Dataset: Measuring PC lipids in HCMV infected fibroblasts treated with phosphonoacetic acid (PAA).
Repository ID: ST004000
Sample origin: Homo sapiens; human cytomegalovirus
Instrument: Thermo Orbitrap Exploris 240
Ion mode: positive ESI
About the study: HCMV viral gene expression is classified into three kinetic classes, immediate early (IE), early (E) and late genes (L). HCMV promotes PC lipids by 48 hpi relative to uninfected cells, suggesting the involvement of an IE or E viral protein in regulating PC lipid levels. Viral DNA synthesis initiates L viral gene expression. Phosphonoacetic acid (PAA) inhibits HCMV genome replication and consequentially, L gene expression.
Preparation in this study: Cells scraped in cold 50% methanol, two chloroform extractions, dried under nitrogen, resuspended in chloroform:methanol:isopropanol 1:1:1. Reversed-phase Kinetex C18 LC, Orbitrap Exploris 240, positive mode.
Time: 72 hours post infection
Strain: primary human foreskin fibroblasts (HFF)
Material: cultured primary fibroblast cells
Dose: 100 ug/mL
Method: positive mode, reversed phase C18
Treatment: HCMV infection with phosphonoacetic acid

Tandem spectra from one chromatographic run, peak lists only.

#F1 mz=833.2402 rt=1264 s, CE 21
m/z 833.2401 (1000) / m/z 811.4974 (83) / m/z 615.4852 (86) /
m/z 356.0704 (158) / m/z 355.0967 (82) / m/z 355.0698 (221) /
m/z 285.0110 (109) / m/z 283.3541 (90) / m/z 146.9869 (94) /
m/z 93.9655 (86)

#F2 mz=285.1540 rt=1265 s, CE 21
m/z 285.1536 (1000) / m/z 264.1646 (73) / m/z 243.1069 (838) /
m/z 241.0912 (314) / m/z 201.0601 (665) / m/z 199.0452 (88) /
m/z 165.8598 (77) / m/z 159.0131 (477) / m/z 132.9120 (79) /
m/z 116.9660 (410)

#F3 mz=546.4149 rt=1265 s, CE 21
m/z 463.6789 (624) / m/z 156.1379 (1000) / m/z 83.1181 (641) /
m/z 71.0855 (658)

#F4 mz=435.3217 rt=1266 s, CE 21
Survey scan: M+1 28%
m/z 435.3263 (1000) / m/z 391.3298 (259) / m/z 350.2020 (288) /
m/z 98.0786 (279) / m/z 96.8827 (245) / m/z 51.9041 (277)

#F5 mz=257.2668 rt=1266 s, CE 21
m/z 257.2668 (1000) / m/z 196.0056 (17) / m/z 195.9332 (10) /
m/z 195.0130 (28) / m/z 172.1339 (10) / m/z 72.9492 (10)

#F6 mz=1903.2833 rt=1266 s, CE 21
m/z 633.7454 (1000) / m/z 521.5761 (923) / m/z 480.3127 (817) /
m/z 439.7531 (788) / m/z 433.9447 (813) / m/z 390.5735 (767) /
m/z 375.8280 (703) / m/z 175.6676 (886)

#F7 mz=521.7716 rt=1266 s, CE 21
m/z 521.7723 (699) / m/z 398.3365 (190) / m/z 330.8446 (1000) /
m/z 267.3344 (159) / m/z 212.0816 (168) / m/z 199.7930 (151) /
m/z 177.9525 (151) / m/z 159.0937 (162) / m/z 102.1280 (224) /
m/z 58.9014 (180)

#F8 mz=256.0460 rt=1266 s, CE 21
m/z 256.0460 (1000) / m/z 194.0093 (594) / m/z 125.1073 (94)

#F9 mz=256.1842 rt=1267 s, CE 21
m/z 256.1840 (1000) / m/z 194.0093 (39) / m/z 125.1073 (7) /
m/z 88.0757 (5)

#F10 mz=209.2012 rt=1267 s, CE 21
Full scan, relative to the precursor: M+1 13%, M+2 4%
m/z 209.2011 (1000) / m/z 149.0233 (40)

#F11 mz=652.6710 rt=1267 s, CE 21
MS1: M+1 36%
m/z 652.6744 (485) / m/z 565.5665 (97) / m/z 301.8152 (70) /
m/z 171.0061 (73) / m/z 131.8645 (65) / m/z 124.0175 (73) /
m/z 98.0655 (85) / m/z 96.1349 (71) / m/z 88.1120 (1000) /
m/z 81.0269 (73)

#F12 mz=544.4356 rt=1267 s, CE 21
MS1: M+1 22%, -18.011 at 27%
m/z 352.4332 (761) / m/z 240.2711 (717) / m/z 227.0836 (1000) /
m/z 224.0188 (887) / m/z 170.1555 (705) / m/z 135.0806 (799)

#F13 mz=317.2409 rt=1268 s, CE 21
m/z 251.0519 (93) / m/z 103.9399 (94) / m/z 102.1318 (127) /
m/z 102.1277 (1000) / m/z 69.0909 (102)

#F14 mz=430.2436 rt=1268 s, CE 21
m/z 430.2430 (839) / m/z 158.9640 (1000) / m/z 64.9774 (120) /
m/z 60.0808 (241)

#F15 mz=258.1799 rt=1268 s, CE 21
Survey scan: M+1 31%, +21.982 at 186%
m/z 258.1787 (1000) / m/z 196.0041 (92) / m/z 91.9913 (30)

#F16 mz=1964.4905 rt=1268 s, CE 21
m/z 1386.6299 (711) / m/z 1143.2227 (583) / m/z 758.4921 (517) /
m/z 579.4999 (606) / m/z 543.7231 (537) / m/z 335.3035 (536) /
m/z 327.8342 (500) / m/z 262.5714 (520) / m/z 202.0888 (1000) /
m/z 166.3712 (588)

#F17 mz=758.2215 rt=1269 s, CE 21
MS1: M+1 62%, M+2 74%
m/z 758.2209 (1000) / m/z 503.1071 (111) / m/z 429.0883 (174) /
m/z 415.0365 (154) / m/z 359.0285 (108) / m/z 355.0704 (134) /
m/z 299.0617 (354) / m/z 281.0518 (147) / m/z 225.0435 (83) /
m/z 149.0449 (96)

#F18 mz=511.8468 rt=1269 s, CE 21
m/z 316.2894 (874) / m/z 204.5698 (833) / m/z 155.6934 (811) /
m/z 141.5388 (841) / m/z 132.3292 (791) / m/z 119.4977 (800) /
m/z 97.5637 (797) / m/z 89.0597 (1000) / m/z 58.2267 (773) /
m/z 57.1842 (940)

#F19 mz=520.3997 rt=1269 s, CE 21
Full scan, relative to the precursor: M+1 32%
m/z 258.0041 (498) / m/z 202.0656 (684) / m/z 105.8832 (477) /
m/z 102.1279 (1000)

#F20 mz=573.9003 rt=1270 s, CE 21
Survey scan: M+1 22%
m/z 473.5613 (802) / m/z 356.2242 (890) / m/z 283.8037 (816) /
m/z 256.9921 (1000) / m/z 226.1910 (764) / m/z 211.1570 (938) /
m/z 102.1279 (960)

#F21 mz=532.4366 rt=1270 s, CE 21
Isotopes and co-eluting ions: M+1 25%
m/z 142.1227 (1000) / m/z 129.9297 (161) / m/z 101.8812 (191) /
m/z 74.0934 (187)

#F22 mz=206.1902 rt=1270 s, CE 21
m/z 206.1903 (1000) / m/z 152.6411 (49) / m/z 146.6211 (56) /
m/z 116.0531 (65) / m/z 88.3815 (50) / m/z 56.3505 (46) /
m/z 51.5918 (45) / m/z 47.8723 (44)

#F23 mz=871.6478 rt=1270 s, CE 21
m/z 871.6487 (138) / m/z 785.4203 (122) / m/z 745.4609 (113) /
m/z 324.3103 (106) / m/z 217.9900 (128) / m/z 209.2011 (1000) /
m/z 202.0656 (169) / m/z 93.8920 (112)

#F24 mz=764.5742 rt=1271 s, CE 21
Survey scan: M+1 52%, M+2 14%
m/z 764.5740 (359) / m/z 102.1277 (1000)

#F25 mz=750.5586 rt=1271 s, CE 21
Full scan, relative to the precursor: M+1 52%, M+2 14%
m/z 750.5580 (573) / m/z 88.1120 (1000)

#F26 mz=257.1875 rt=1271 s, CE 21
m/z 257.1876 (1000) / m/z 202.0658 (15) / m/z 196.0052 (14) /
m/z 195.0128 (23) / m/z 179.0679 (10) / m/z 172.1208 (9) /
m/z 147.0375 (8) / m/z 86.0771 (8)

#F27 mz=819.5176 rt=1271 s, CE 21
m/z 784.6909 (235) / m/z 480.5804 (211) / m/z 430.8163 (234) /
m/z 203.0849 (1000) / m/z 156.1749 (327) / m/z 141.0211 (255) /
m/z 125.0790 (181)

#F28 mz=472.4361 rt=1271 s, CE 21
m/z 448.7631 (249) / m/z 425.9200 (234) / m/z 422.8957 (247) /
m/z 323.2128 (312) / m/z 240.2666 (271) / m/z 236.8177 (262) /
m/z 102.1278 (1000) / m/z 80.9479 (334) / m/z 74.0428 (236) /
m/z 61.0874 (248)

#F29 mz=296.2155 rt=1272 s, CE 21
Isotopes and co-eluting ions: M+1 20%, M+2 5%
m/z 296.2154 (1000) / m/z 207.1855 (461) / m/z 125.1072 (230) /
m/z 90.9766 (19)

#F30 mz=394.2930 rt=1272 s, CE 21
m/z 394.2953 (814) / m/z 212.7552 (424) / m/z 209.1175 (1000) /
m/z 195.1232 (578) / m/z 150.0263 (689) / m/z 149.0235 (725) /
m/z 128.8375 (464)
